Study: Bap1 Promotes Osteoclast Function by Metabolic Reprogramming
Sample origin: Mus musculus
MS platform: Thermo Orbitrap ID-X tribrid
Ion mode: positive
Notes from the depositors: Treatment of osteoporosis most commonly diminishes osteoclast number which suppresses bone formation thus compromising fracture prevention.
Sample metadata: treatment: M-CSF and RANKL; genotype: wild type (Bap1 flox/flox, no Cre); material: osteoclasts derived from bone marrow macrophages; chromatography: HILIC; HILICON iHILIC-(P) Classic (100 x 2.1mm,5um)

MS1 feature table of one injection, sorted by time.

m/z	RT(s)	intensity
521.283	306	1.3e5
173.479	306	1.2e5
102.091	306	1.1e5
163.115	306	1.1e5
737.358	306	9.7e4
163.109	306	9.7e4
472.792	306	9.5e4
486.303	306	9.4e4
815.462	306	8.6e4
103.039	306	8.5e4
345.213	306	6.7e4
385.223	306	6.4e4
351.700	306	5.8e4
691.352	306	5.5e4
162.121	306	5.2e4
148.060	306	4.0e4
348.213	306	3.7e4
433.240	306	3.1e4
764.905	306	3.1e4
167.082	306	2.6e4
457.297	306	1.8e4
542.330	307	2.5e5
393.225	307	2.1e5
162.117	307	1.9e5
233.113	307	1.6e5
147.022	307	1.5e5
389.239	307	9.7e4
162.118	307	8.9e4
687.378	307	8.7e4
685.424	307	7.6e4
302.207	307	6.8e4
194.085	307	6.6e4
829.441	307	6.6e4
405.235	307	4.7e4
235.092	307	4.6e4
798.243	307	3.8e4
393.709	307	3.3e4
485.297	307	2.9e4
226.180	307	2.5e4
348.179	309	1.5e5
679.370	309	1.5e5
375.224	309	1.3e5
531.289	309	1.2e5
194.139	309	1.0e5
731.411	309	7.1e4
456.256	309	7.0e4
865.478	309	6.1e4
166.107	309	6.1e4
678.291	309	5.1e4
433.748	309	4.1e4
297.684	309	3.9e4
309.156	309	3.7e4
332.331	309	2.9e4
453.246	309	2.8e4
321.141	309	2.8e4
90.091	309	2.7e4
415.212	309	2.7e4
227.103	309	2.2e4
432.282	311	1.3e5
446.225	311	1.3e5
450.750	311	1.2e5
569.863	311	8.5e4
167.048	311	8.1e4
263.070	311	6.4e4
486.293	311	3.3e4
371.240	311	2.3e4
462.220	311	1.8e4
113.000	312	2.4e5
533.329	312	1.7e5
149.027	312	8.5e4
284.184	312	6.0e4
231.098	312	5.1e4
305.687	312	4.9e4
382.209	312	3.3e4
534.345	312	3.1e4
414.539	312	2.8e4
280.154	312	2.5e4
586.356	312	2.2e4
320.091	314	2.2e5
378.941	314	1.7e5
284.959	314	1.6e5
460.288	314	9.0e4
348.070	314	6.4e4
274.176	314	6.2e4
296.664	314	4.9e4
545.304	314	4.9e4
302.182	314	4.5e4
480.282	314	4.5e4
288.167	314	4.2e4
255.218	314	3.0e4
400.244	314	2.8e4
531.408	314	2.5e4
569.341	314	2.1e4
317.218	316	2.5e5
332.193	316	2.4e5
346.009	316	1.9e5
636.085	316	1.6e5
104.071	316	1.6e5
779.394	316	1.5e5
935.472	316	1.3e5
